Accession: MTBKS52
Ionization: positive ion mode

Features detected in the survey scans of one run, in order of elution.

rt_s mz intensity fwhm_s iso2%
1004 494.469 2.1e1 5 -
1004 519.464 1.8e1 5 -
1004 331.220 1.3e1 4 -
1005 609.608 4.2e1 7 -
1005 577.539 4.2e1 5 -
1005 588.549 3.9e1 8 -
1005 616.585 3.4e1 3 -
1005 690.679 3.0e1 8 -
1005 704.700 2.8e1 3 -
1005 102.129 2.4e1 6 -
1005 424.357 1.3e1 4 -
1005 380.340 1.3e1 5 -
1005 664.663 5.2e1 7 -
1005 641.573 2.5e1 2 -
1005 611.642 2.3e1 8 -
1005 653.590 2.1e1 3 -
1005 517.443 1.6e1 4 -
1005 170.099 1.4e1 4 -
1006 674.650 4.2e1 7 -
1006 575.528 3.7e1 9 -
1006 146.985 3.5e1 15 -
1006 651.669 3.3e1 12 -
1006 698.644 2.9e1 5 -
1006 715.676 2.2e1 3 -
1006 679.701 2.1e1 4 -
1006 774.675 1.1e1 5 -
1006 336.324 1.0e1 6 -
1006 644.611 4.6e1 6 -
1006 603.561 4.4e1 20 -
1006 534.500 3.5e1 6 -
1006 720.709 3.4e1 7 -
1006 682.652 2.6e1 6 -
1006 598.636 1.8e1 3 -
1006 772.732 1.3e1 3 -
1006 758.770 1.2e1 5 -
1007 633.610 5.1e1 4 -
1007 562.533 4.2e1 9 -
1007 615.560 3.5e1 5 -
1007 600.544 3.4e1 5 -
1007 688.671 3.2e1 4 -
1007 669.599 2.8e1 3 -
1007 657.602 2.7e1 4 -
1007 521.494 2.1e1 5 -
1007 335.291 1.3e1 7 -
1007 386.293 1.1e1 4 -
1007 662.662 5.1e1 3 -
1007 576.551 5.0e1 12 -
1007 579.567 4.9e1 5 -
1007 630.587 4.5e1 10 -
1007 674.665 4.3e1 4 -
1007 522.511 3.9e1 4 -
1007 623.625 3.5e1 6 -
1007 672.646 3.3e1 6 -
1007 586.530 3.2e1 4 -
1007 692.702 3.2e1 4 -
1007 574.526 3.1e1 7 -
1007 385.295 2.7e1 5 -
1007 584.617 2.6e1 7 -
1007 705.692 2.2e1 3 -
1007 543.468 1.3e1 3 -
1008 414.276 5.7e1 8 -
1008 648.637 5.4e1 8 -
1008 593.588 4.3e1 4 -
1008 581.589 3.9e1 11 -
1008 545.484 2.9e1 8 -
1008 587.536 2.6e1 4 -
1008 639.561 1.6e1 4 -
1008 678.673 4.3e1 5 -
1008 602.568 4.2e1 7 -
1008 560.521 2.8e1 7 -
1008 331.211 1.4e1 4 -
1008 479.440 1.2e1 5 -
1009 568.583 4.1e1 7 -
1009 401.290 3.9e1 4 -
1009 512.526 2.8e1 5 -
1009 399.306 2.5e1 4 -
1009 711.657 2.4e1 4 -
1009 584.496 2.2e1 6 -
1009 484.396 1.8e1 9 -
1009 136.023 1.6e1 4 -
1009 804.551 1.4e1 5 -
1009 504.467 1.3e1 5 -
1009 746.596 2.2e1 4 -
1009 112.088 2.1e1 10 -
1009 410.349 1.6e1 5 -
1009 279.160 1.6e1 3 -
1010 576.539 5.5e1 7 -
1010 643.586 4.1e1 10 -
1010 663.669 3.7e1 6 -
1010 751.528 2.6e1 8 -
1010 570.468 2.3e1 6 -
1010 273.164 1.9e1 5 -
1010 685.451 1.6e1 5 -
1010 250.181 1.5e1 6 -
1010 477.414 1.5e1 5 -
1010 357.267 4.8e1 24 -
1010 659.617 4.1e1 14 -
1010 522.498 3.4e1 5 -
1010 111.021 1.9e1 10 -
1010 129.991 1.4e1 8 -
